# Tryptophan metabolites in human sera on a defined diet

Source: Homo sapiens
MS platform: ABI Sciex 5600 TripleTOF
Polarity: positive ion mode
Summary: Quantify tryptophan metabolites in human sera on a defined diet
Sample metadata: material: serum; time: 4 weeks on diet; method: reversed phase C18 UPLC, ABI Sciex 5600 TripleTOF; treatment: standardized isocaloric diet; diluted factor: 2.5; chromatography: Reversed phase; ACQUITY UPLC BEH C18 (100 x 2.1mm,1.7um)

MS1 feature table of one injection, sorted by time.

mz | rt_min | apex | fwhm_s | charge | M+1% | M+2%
139.088 | 0.23 | 4.5e1 | 23 | - | - | -
381.325 | 0.27 | 6.1e1 | 37 | - | - | -
182.081 | 0.27 | 4.4e1 | 18 | - | - | -
166.102 | 0.27 | 4.0e1 | 16 | - | - | -
367.344 | 0.31 | 2.6e2 | 11 | - | - | -
234.007 | 0.31 | 1.2e2 | 14 | - | - | -
251.190 | 0.31 | 9.6e1 | 18 | - | - | -
256.291 | 0.31 | 9.2e1 | 11 | - | - | -
172.008 | 0.31 | 9.1e1 | 18 | - | - | -
170.114 | 0.31 | 6.6e1 | 21 | - | - | -
170.134 | 0.31 | 6.6e1 | 23 | - | - | -
181.950 | 0.31 | 6.0e1 | 32 | - | - | -
190.125 | 0.31 | 5.3e1 | 23 | - | - | -
90.514 | 0.31 | 5.1e1 | 23 | - | - | -
131.129 | 0.31 | 2.9e1 | 18 | - | - | -
196.933 | 0.35 | 7.0e1 | 18 | - | - | -
158.017 | 0.35 | 5.7e1 | 23 | - | - | -
138.068 | 0.35 | 4.9e1 | 30 | - | - | -
68.998 | 0.35 | 4.8e1 | 28 | - | - | -
262.884 | 0.39 | 2.2e2 | 21 | - | - | -
241.275 | 0.39 | 1.9e2 | 18 | - | - | -
172.113 | 0.39 | 1.9e2 | 18 | - | - | -
163.128 | 0.39 | 1.9e2 | 11 | - | - | -
171.096 | 0.39 | 1.6e2 | 21 | - | - | -
286.953 | 0.39 | 1.4e2 | 18 | - | - | -
221.177 | 0.39 | 1.4e2 | 11 | - | - | -
135.128 | 0.39 | 1.2e2 | 14 | - | - | -
209.960 | 0.39 | 1.2e2 | 11 | - | - | -
156.117 | 0.39 | 1.1e2 | 18 | - | - | -
169.115 | 0.39 | 1.0e2 | 21 | - | - | -
185.003 | 0.39 | 9.3e1 | 32 | - | - | -
206.042 | 0.39 | 8.2e1 | 18 | - | - | -
184.116 | 0.39 | 7.8e1 | 11 | - | - | -
151.053 | 0.39 | 7.0e1 | 25 | - | - | -
149.074 | 0.39 | 6.3e1 | 18 | - | - | -
107.094 | 0.42 | 3.8e1 | 16 | - | - | -
212.903 | 0.42 | 3.7e1 | 23 | - | - | -
246.888 | 0.46 | 1.6e2 | 14 | - | - | -
245.919 | 0.46 | 1.2e2 | 28 | - | - | -
258.913 | 0.46 | 8.9e1 | 12 | - | - | -
293.886 | 0.46 | 5.9e1 | 18 | - | - | -
122.071 | 0.46 | 4.6e1 | 16 | - | - | -
168.115 | 0.46 | 4.5e1 | 12 | - | - | -
369.393 | 0.50 | 2.3e2 | 16 | - | - | -
142.978 | 0.50 | 1.0e2 | 18 | - | - | -
144.973 | 0.50 | 6.2e1 | 28 | - | - | -
158.169 | 0.50 | 5.7e1 | 28 | - | - | -
159.058 | 0.50 | 3.0e1 | 28 | - | - | -
129.081 | 0.54 | 7.8e2 | 9 | 1 | 17 | -
353.357 | 0.54 | 7.3e2 | 9 | 1 | 34 | -
159.979 | 0.54 | 5.1e2 | 9 | - | - | -
241.278 | 0.54 | 4.4e2 | 9 | - | - | -
371.147 | 0.54 | 4.0e2 | 18 | - | - | -
384.347 | 0.54 | 3.9e2 | 11 | - | - | -
391.331 | 0.54 | 3.4e2 | 9 | - | - | -
205.106 | 0.54 | 3.0e2 | 9 | - | - | -
220.135 | 0.54 | 3.0e2 | 14 | - | - | -
351.342 | 0.54 | 2.9e2 | 14 | - | - | -
175.994 | 0.54 | 2.7e2 | 11 | - | - | -
113.140 | 0.54 | 2.6e2 | 21 | - | - | -
184.901 | 0.54 | 2.5e2 | 11 | - | - | -
144.114 | 0.54 | 2.4e2 | 9 | - | - | -
155.194 | 0.54 | 2.3e2 | 9 | - | - | -
279.190 | 0.54 | 2.2e2 | 14 | - | - | -
223.930 | 0.54 | 2.0e2 | 11 | - | - | -
98.067 | 0.54 | 2.0e2 | 11 | - | - | -
239.260 | 0.54 | 1.8e2 | 16 | - | - | -
132.078 | 0.54 | 1.8e2 | 9 | - | - | -
102.020 | 0.54 | 1.7e2 | 7 | - | - | -
195.967 | 0.54 | 1.6e2 | 11 | - | - | -
355.112 | 0.54 | 1.4e2 | 18 | - | - | -
94.071 | 0.54 | 1.4e2 | 9 | - | - | -
144.077 | 0.54 | 1.4e2 | 14 | - | - | -
241.908 | 0.54 | 1.3e2 | 23 | - | - | -
124.051 | 0.54 | 1.3e2 | 11 | - | - | -
165.078 | 0.54 | 1.2e2 | 30 | - | - | -
155.123 | 0.54 | 1.2e2 | 14 | - | - | -
148.948 | 0.54 | 1.2e2 | 16 | - | - | -
93.078 | 0.54 | 1.1e2 | 23 | - | - | -
153.104 | 0.54 | 1.1e2 | 14 | - | - | -
313.178 | 0.54 | 1.0e2 | 25 | - | - | -
165.105 | 0.54 | 9.8e1 | 16 | - | - | -
140.000 | 0.54 | 9.0e1 | 14 | - | - | -
200.148 | 0.54 | 8.1e1 | 23 | - | - | -
109.074 | 0.54 | 8.0e1 | 14 | - | - | -
180.122 | 0.54 | 7.7e1 | 23 | - | - | -
163.956 | 0.54 | 7.3e1 | 32 | - | - | -
139.051 | 0.54 | 6.7e1 | 23 | - | - | -
156.080 | 0.54 | 5.8e1 | 25 | - | - | -
372.144 | 0.54 | 5.5e1 | 9 | - | - | -
218.949 | 0.58 | 5.0e1 | 14 | - | - | -
154.981 | 0.58 | 4.6e1 | 14 | - | - | -
129.067 | 0.62 | 1.1e2 | 14 | - | - | -
218.126 | 0.62 | 5.9e1 | 18 | - | - | -
229.166 | 0.62 | 5.4e1 | 11 | - | - | -
177.073 | 0.62 | 5.1e1 | 23 | - | - | -
182.101 | 0.62 | 3.5e1 | 18 | - | - | -
84.966 | 0.65 | 7.0e2 | 9 | - | - | -
111.019 | 0.65 | 5.9e2 | 14 | - | - | -
112.015 | 0.65 | 4.9e2 | 9 | - | - | -
67.026 | 0.65 | 4.4e2 | 9 | - | - | -
56.968 | 0.65 | 3.6e2 | 7 | - | - | -
125.997 | 0.65 | 1.7e2 | 9 | - | - | -
62.028 | 0.65 | 1.6e2 | 14 | - | - | -
95.067 | 0.65 | 3.2e1 | 14 | - | - | -
169.111 | 0.69 | 8.1e2 | 21 | - | - | -
275.921 | 0.69 | 3.8e2 | 9 | - | - | -
140.082 | 0.69 | 2.6e2 | 11 | - | - | -
239.115 | 0.69 | 2.2e2 | 16 | - | - | -
181.114 | 0.69 | 2.0e2 | 11 | - | - | -
133.109 | 0.69 | 1.9e2 | 12 | - | - | -
223.082 | 0.69 | 1.7e2 | 16 | - | - | -
142.099 | 0.69 | 1.3e2 | 11 | - | - | -
205.177 | 0.69 | 1.3e2 | 11 | - | - | -
152.082 | 0.69 | 1.3e2 | 21 | - | - | -
215.146 | 0.69 | 1.2e2 | 11 | - | - | -
146.178 | 0.69 | 1.2e2 | 9 | - | - | -
221.110 | 0.69 | 1.2e2 | 16 | - | - | -
247.919 | 0.69 | 1.0e2 | 14 | - | - | -
168.078 | 0.69 | 6.4e1 | 14 | - | - | -
273.196 | 0.69 | 5.8e1 | 32 | - | - | -
335.162 | 0.73 | 5.9e2 | 18 | 1 | 19 | -
116.080 | 0.73 | 5.6e2 | 9 | - | - | -
84.087 | 0.73 | 4.2e2 | 12 | - | - | -
259.092 | 0.73 | 2.8e2 | 25 | - | - | -
161.144 | 0.73 | 1.4e2 | 18 | - | - | -
214.077 | 0.73 | 1.4e2 | 16 | - | - | -
465.501 | 0.73 | 8.4e1 | 11 | - | - | -
313.070 | 0.77 | 7.4e2 | 16 | 1 | 10 | -
413.313 | 0.77 | 3.9e2 | 16 | 1 | 39 | -
381.067 | 0.77 | 1.4e2 | 14 | - | - | -
213.096 | 0.77 | 7.4e1 | 11 | - | - | -
429.291 | 0.77 | 7.1e1 | 9 | - | - | -
129.063 | 0.77 | 6.9e1 | 9 | - | - | -
207.071 | 0.81 | 1.4e2 | 14 | - | - | -
356.103 | 0.81 | 1.0e2 | 16 | - | - | -
329.048 | 0.81 | 8.7e1 | 11 | - | - | -
393.130 | 0.81 | 8.3e1 | 9 | - | - | -
152.037 | 0.81 | 3.8e1 | 11 | - | - | -
429.600 | 0.85 | 2.5e2 | 9 | - | - | -
243.954 | 0.85 | 2.4e2 | 12 | - | - | -
479.057 | 0.85 | 1.1e2 | 9 | - | - | -
190.930 | 0.85 | 9.6e1 | 11 | - | - | -
92.988 | 0.85 | 6.2e1 | 11 | - | - | -
160.983 | 0.88 | 2.7e2 | 16 | - | - | -
497.376 | 0.88 | 1.4e2 | 9 | - | - | -
197.120 | 0.92 | 6.3e2 | 23 | - | - | -
404.049 | 0.92 | 3.5e2 | 14 | - | - | -
298.087 | 0.96 | 5.9e2 | 7 | - | - | -
138.066 | 1.00 | 8.2e2 | 7 | - | - | -
290.109 | 1.00 | 7.9e2 | 14 | - | - | -
291.152 | 1.00 | 6.6e2 | 14 | - | - | -
145.063 | 1.00 | 5.3e2 | 12 | - | - | -
85.035 | 1.00 | 3.0e2 | 14 | - | - | -
180.106 | 1.00 | 1.1e2 | 18 | - | - | -
414.093 | 1.04 | 8.0e2 | 9 | - | - | -
148.110 | 1.08 | 5.4e2 | 9 | - | - | -
280.018 | 1.08 | 1.2e2 | 14 | - | - | -
187.076 | 1.11 | 7.8e2 | 9 | - | - | -
230.113 | 1.11 | 5.2e2 | 16 | - | - | -
186.076 | 1.11 | 5.1e2 | 51 | - | - | -
215.993 | 1.11 | 2.5e2 | 16 | - | - | -
136.074 | 1.11 | 2.2e2 | 9 | - | - | -
99.052 | 1.11 | 1.1e2 | 9 | - | - | -
102.063 | 1.15 | 7.0e2 | 9 | - | - | -
68.016 | 1.15 | 5.2e2 | 11 | - | - | -
56.053 | 1.15 | 5.2e2 | 14 | - | - | -
130.977 | 1.15 | 4.2e2 | 9 | - | - | -
96.968 | 1.15 | 3.9e2 | 16 | - | - | -
224.099 | 1.15 | 1.4e2 | 14 | - | - | -
112.049 | 1.15 | 1.0e2 | 11 | - | - | -
199.123 | 1.19 | 1.2e2 | 16 | - | - | -
115.060 | 1.19 | 1.2e2 | 11 | - | - | -
292.242 | 1.19 | 5.8e1 | 14 | - | - | -
148.057 | 1.23 | 7.7e2 | 9 | - | - | -
235.153 | 1.23 | 3.7e2 | 18 | - | - | -
190.161 | 1.23 | 3.0e2 | 9 | - | - | -
111.053 | 1.23 | 1.3e2 | 23 | - | - | -
279.124 | 1.23 | 1.1e2 | 16 | - | - | -
114.980 | 1.23 | 7.0e1 | 14 | - | - | -
257.203 | 1.23 | 7.0e1 | 21 | - | - | -
113.044 | 1.27 | 6.3e2 | 11 | - | - | -
171.093 | 1.27 | 4.2e2 | 11 | - | - | -
144.078 | 1.27 | 4.2e2 | 11 | - | - | -
210.145 | 1.27 | 1.6e2 | 9 | - | - | -
153.071 | 1.27 | 1.4e2 | 16 | - | - | -
154.058 | 1.27 | 1.1e2 | 16 | - | - | -
235.194 | 1.27 | 1.1e2 | 18 | - | - | -
197.111 | 1.27 | 1.0e2 | 32 | - | - | -
175.134 | 1.27 | 9.2e1 | 9 | - | - | -
141.081 | 1.27 | 9.0e1 | 21 | - | - | -
253.207 | 1.27 | 5.8e1 | 25 | - | - | -
69.074 | 1.31 | 2.4e2 | 12 | - | - | -
311.056 | 1.31 | 2.4e2 | 9 | - | - | -
114.064 | 1.31 | 1.5e2 | 14 | - | - | -
219.039 | 1.31 | 1.4e2 | 11 | - | - | -
152.021 | 1.31 | 1.2e2 | 16 | - | - | -
115.083 | 1.31 | 5.4e1 | 12 | - | - | -
256.993 | 1.34 | 2.2e2 | 16 | - | - | -
154.099 | 1.34 | 2.0e2 | 23 | - | - | -
369.391 | 1.34 | 1.6e2 | 9 | - | - | -
85.837 | 1.34 | 1.3e2 | 12 | - | - | -
131.702 | 1.34 | 1.0e2 | 16 | - | - | -
200.092 | 1.34 | 1.0e2 | 32 | - | - | -
327.115 | 1.34 | 8.1e1 | 21 | - | - | -
239.026 | 1.34 | 7.7e1 | 12 | - | - | -
239.261 | 1.34 | 6.2e1 | 30 | - | - | -
120.091 | 1.34 | 5.6e1 | 37 | - | - | -
309.083 | 1.34 | 5.5e1 | 16 | - | - | -
280.126 | 1.34 | 5.2e1 | 30 | - | - | -
161.110 | 1.34 | 5.1e1 | 7 | - | - | -
155.098 | 1.38 | 1.1e2 | 18 | - | - | -
195.136 | 1.38 | 1.1e2 | 11 | - | - | -
440.223 | 1.42 | 1.7e2 | 7 | - | - | -
253.145 | 1.42 | 1.5e2 | 16 | - | - | -
167.122 | 1.42 | 5.1e1 | 14 | - | - | -
227.161 | 1.42 | 4.9e1 | 12 | - | - | -
131.128 | 1.42 | 4.5e1 | 53 | - | - | -
307.079 | 1.46 | 2.5e2 | 14 | - | - | -
195.094 | 1.46 | 5.4e1 | 21 | - | - | -
121.039 | 1.46 | 4.4e1 | 39 | - | - | -
367.341 | 1.50 | 2.5e2 | 30 | - | - | -
211.129 | 1.50 | 1.9e2 | 14 | - | - | -
130.083 | 1.50 | 1.1e2 | 9 | - | - | -
184.113 | 1.50 | 1.0e2 | 18 | - | - | -
75.049 | 1.50 | 9.6e1 | 48 | - | - | -
158.096 | 1.50 | 9.3e1 | 21 | - | - | -
56.014 | 1.50 | 5.5e1 | 9 | - | - | -
93.076 | 1.50 | 5.4e1 | 30 | - | - | -
152.071 | 1.54 | 3.8e2 | 11 | - | - | -
284.129 | 1.54 | 3.3e2 | 11 | - | - | -
231.108 | 1.54 | 1.3e2 | 14 | - | - | -
351.341 | 1.54 | 1.1e2 | 37 | - | - | -
193.141 | 1.54 | 1.0e2 | 34 | - | - | -
198.141 | 1.54 | 9.8e1 | 25 | - | - | -
188.110 | 1.54 | 7.4e1 | 28 | - | - | -
187.126 | 1.54 | 5.9e1 | 18 | - | - | -
182.080 | 1.54 | 5.2e1 | 18 | - | - | -
207.194 | 1.54 | 4.1e1 | 21 | - | - | -
177.110 | 1.54 | 3.5e1 | 21 | - | - | -
237.246 | 1.54 | 1.8e1 | 18 | - | - | -
174.129 | 1.57 | 5.5e1 | 44 | - | - | -
169.114 | 1.57 | 4.6e1 | 16 | - | - | -
188.073 | 1.57 | 3.6e1 | 21 | - | - | -
101.031 | 1.61 | 7.6e1 | 9 | - | - | -
269.117 | 1.65 | 7.6e2 | 25 | - | - | -
181.044 | 1.65 | 5.3e2 | 9 | - | - | -
116.080 | 1.65 | 2.8e2 | 18 | - | - | -
99.051 | 1.65 | 2.1e2 | 18 | - | - | -
339.215 | 1.65 | 2.1e2 | 14 | - | - | -
123.065 | 1.65 | 1.8e2 | 30 | - | - | -
98.067 | 1.65 | 1.4e2 | 18 | - | - | -
258.161 | 1.65 | 1.3e2 | 16 | - | - | -
234.115 | 1.65 | 1.1e2 | 16 | - | - | -
217.127 | 1.65 | 1.0e2 | 32 | - | - | -
199.128 | 1.65 | 1.0e2 | 14 | - | - | -
129.065 | 1.65 | 7.8e1 | 25 | - | - | -
255.256 | 1.65 | 7.5e1 | 37 | - | - | -
224.097 | 1.65 | 7.4e1 | 16 | - | - | -
160.148 | 1.65 | 6.8e1 | 14 | - | - | -
168.119 | 1.65 | 6.7e1 | 23 | - | - | -
165.106 | 1.65 | 6.6e1 | 16 | - | - | -
171.161 | 1.65 | 5.9e1 | 25 | - | - | -
242.283 | 1.65 | 5.6e1 | 16 | - | - | -
142.062 | 1.65 | 5.2e1 | 25 | - | - | -
163.090 | 1.65 | 4.8e1 | 30 | - | - | -
278.176 | 1.65 | 4.7e1 | 14 | - | - | -
133.039 | 1.65 | 4.5e1 | 28 | - | - | -
103.047 | 1.65 | 4.5e1 | 32 | - | - | -
60.084 | 1.65 | 3.9e1 | 18 | - | - | -
215.222 | 1.65 | 3.2e1 | 18 | - | - | -
262.229 | 1.69 | 4.9e2 | 14 | - | - | -
223.085 | 1.69 | 1.4e2 | 18 | - | - | -
158.169 | 1.69 | 9.8e1 | 25 | - | - | -
172.114 | 1.69 | 9.5e1 | 21 | - | - | -
230.162 | 1.69 | 8.9e1 | 21 | - | - | -
349.331 | 1.69 | 8.1e1 | 23 | - | - | -
188.147 | 1.69 | 7.5e1 | 30 | - | - | -
239.094 | 1.69 | 7.2e1 | 16 | - | - | -
142.137 | 1.69 | 6.2e1 | 14 | - | - | -
113.068 | 1.69 | 6.2e1 | 16 | - | - | -
100.048 | 1.69 | 5.5e1 | 34 | - | - | -
257.276 | 1.69 | 5.3e1 | 14 | - | - | -
148.092 | 1.69 | 3.8e1 | 16 | - | - | -
150.090 | 1.69 | 3.2e1 | 25 | - | - | -
148.108 | 1.73 | 3.7e1 | 21 | - | - | -
133.112 | 1.73 | 3.1e1 | 39 | - | - | -
57.036 | 1.73 | 2.5e1 | 18 | - | - | -
202.167 | 1.73 | 2.5e1 | 18 | - | - | -
225.281 | 1.77 | 7.3e2 | 9 | 1 | 23 | -
353.357 | 1.77 | 6.6e2 | 14 | - | - | -
391.329 | 1.77 | 6.5e2 | 18 | - | - | -
465.499 | 1.77 | 5.4e2 | 18 | 1 | 13 | -
369.394 | 1.77 | 4.5e2 | 14 | - | - | -
352.351 | 1.77 | 4.5e2 | 12 | - | - | -
277.177 | 1.77 | 3.9e2 | 14 | - | - | -
316.171 | 1.77 | 3.5e2 | 14 | - | - | -
158.035 | 1.77 | 3.3e2 | 11 | - | - | -
241.278 | 1.77 | 3.2e2 | 16 | - | - | -
220.133 | 1.77 | 3.1e2 | 9 | - | - | -
341.133 | 1.77 | 2.6e2 | 16 | - | - | -
383.336 | 1.77 | 2.4e2 | 18 | - | - | -
384.343 | 1.77 | 2.4e2 | 21 | - | - | -
358.242 | 1.77 | 2.3e2 | 9 | - | - | -
297.289 | 1.77 | 2.2e2 | 16 | - | - | -
279.122 | 1.77 | 2.2e2 | 25 | - | - | -
381.323 | 1.77 | 2.1e2 | 12 | - | - | -
139.125 | 1.77 | 2.1e2 | 9 | - | - | -
132.077 | 1.77 | 2.1e2 | 9 | - | - | -
141.177 | 1.77 | 2.0e2 | 9 | - | - | -
217.130 | 1.77 | 2.0e2 | 25 | - | - | -
271.293 | 1.77 | 2.0e2 | 7 | - | - | -
150.944 | 1.77 | 1.9e2 | 16 | - | - | -
369.356 | 1.77 | 1.9e2 | 14 | - | - | -
126.066 | 1.77 | 1.9e2 | 18 | - | - | -
114.100 | 1.77 | 1.9e2 | 14 | - | - | -
155.195 | 1.77 | 1.8e2 | 16 | - | - | -
173.145 | 1.77 | 1.6e2 | 9 | - | - | -
143.047 | 1.77 | 1.5e2 | 34 | - | - | -
139.053 | 1.77 | 1.4e2 | 9 | - | - | -
213.210 | 1.77 | 1.4e2 | 12 | - | - | -
253.207 | 1.77 | 1.3e2 | 9 | - | - | -
445.168 | 1.77 | 1.3e2 | 14 | - | - | -
172.151 | 1.77 | 1.3e2 | 14 | - | - | -
199.191 | 1.77 | 1.3e2 | 18 | - | - | -
372.143 | 1.77 | 1.3e2 | 32 | - | - | -
154.064 | 1.77 | 1.3e2 | 18 | - | - | -
141.106 | 1.77 | 1.3e2 | 9 | - | - | -
107.915 | 1.77 | 1.2e2 | 11 | - | - | -
162.126 | 1.77 | 1.2e2 | 12 | - | - | -
113.973 | 1.77 | 1.2e2 | 16 | - | - | -
221.177 | 1.77 | 1.1e2 | 25 | - | - | -
163.125 | 1.77 | 1.1e2 | 21 | - | - | -
142.099 | 1.77 | 1.0e2 | 18 | - | - | -
192.179 | 1.77 | 1.0e2 | 30 | - | - | -
95.093 | 1.77 | 1.0e2 | 18 | - | - | -
296.192 | 1.77 | 1.0e2 | 14 | - | - | -
214.133 | 1.77 | 9.7e1 | 12 | - | - | -
97.108 | 1.77 | 9.4e1 | 9 | - | - | -
169.211 | 1.77 | 9.2e1 | 14 | - | - | -
119.096 | 1.77 | 9.1e1 | 25 | - | - | -
186.130 | 1.77 | 9.1e1 | 37 | - | - | -
159.058 | 1.77 | 8.9e1 | 34 | - | - | -
175.127 | 1.77 | 8.8e1 | 28 | - | - | -
212.115 | 1.77 | 8.5e1 | 12 | - | - | -
135.056 | 1.77 | 7.7e1 | 28 | - | - | -
123.127 | 1.77 | 7.4e1 | 28 | - | - | -
151.126 | 1.77 | 7.2e1 | 25 | - | - | -
111.126 | 1.77 | 7.0e1 | 12 | - | - | -
183.231 | 1.77 | 6.8e1 | 18 | - | - | -
150.107 | 1.77 | 6.6e1 | 9 | - | - | -
207.159 | 1.77 | 6.0e1 | 21 | - | - | -
196.118 | 1.77 | 5.8e1 | 14 | - | - | -
105.078 | 1.77 | 5.1e1 | 39 | - | - | -
162.106 | 1.77 | 4.2e1 | 25 | - | - | -
157.080 | 1.77 | 4.2e1 | 16 | - | - | -
81.039 | 1.77 | 3.7e1 | 25 | - | - | -
105.042 | 1.77 | 3.4e1 | 18 | - | - | -
371.145 | 1.80 | 3.2e2 | 16 | - | - | -
351.346 | 1.80 | 1.8e2 | 28 | - | - | -
135.938 | 1.80 | 1.4e2 | 14 | - | - | -
90.062 | 1.80 | 1.4e2 | 16 | - | - | -
185.112 | 1.80 | 1.4e2 | 12 | - | - | -
171.097 | 1.80 | 6.2e1 | 25 | - | - | -
208.118 | 1.80 | 4.9e1 | 18 | - | - | -
126.103 | 1.80 | 4.1e1 | 18 | - | - | -
100.083 | 1.84 | 3.9e2 | 16 | - | - | -
219.196 | 1.84 | 3.0e2 | 39 | - | - | -
131.941 | 1.84 | 2.6e2 | 37 | - | - | -
220.204 | 1.84 | 2.4e2 | 18 | - | - | -
192.051 | 1.84 | 2.2e2 | 16 | - | - | -
355.146 | 1.84 | 2.2e2 | 23 | - | - | -
270.308 | 1.84 | 1.7e2 | 14 | - | - | -
115.049 | 1.84 | 1.6e2 | 14 | - | - | -
82.071 | 1.84 | 1.3e2 | 14 | - | - | -
87.050 | 1.84 | 1.3e2 | 21 | - | - | -
112.048 | 1.84 | 1.1e2 | 11 | - | - | -
99.125 | 1.84 | 1.0e2 | 21 | - | - | -
85.107 | 1.84 | 9.4e1 | 23 | - | - | -
123.090 | 1.84 | 6.8e1 | 18 | - | - | -
97.072 | 1.84 | 5.0e1 | 46 | - | - | -
83.065 | 1.84 | 4.6e1 | 14 | - | - | -
160.111 | 1.96 | 1.8e2 | 18 | - | - | -
152.085 | 1.96 | 1.0e2 | 23 | - | - | -
88.082 | 1.96 | 8.0e1 | 32 | - | - | -
176.944 | 1.96 | 6.4e1 | 41 | - | - | -
53.847 | 1.96 | 6.2e1 | 101 | - | - | -
161.112 | 1.96 | 6.0e1 | 18 | - | - | -
201.072 | 1.96 | 5.4e1 | 25 | - | - | -
137.935 | 1.96 | 4.6e1 | 18 | - | - | -
57.073 | 1.96 | 2.8e1 | 14 | - | - | -
148.946 | 2.00 | 4.0e2 | 32 | - | - | -
148.110 | 2.00 | 2.1e2 | 9 | - | - | -
156.081 | 2.00 | 1.6e2 | 18 | - | - | -
183.121 | 2.00 | 8.6e1 | 25 | - | - | -
109.037 | 2.00 | 8.3e1 | 83 | - | - | -
155.120 | 2.00 | 7.9e1 | 28 | - | - | -
281.081 | 2.00 | 6.6e1 | 14 | - | - | -
137.110 | 2.00 | 6.5e1 | 14 | - | - | -
128.118 | 2.00 | 5.4e1 | 37 | - | - | -
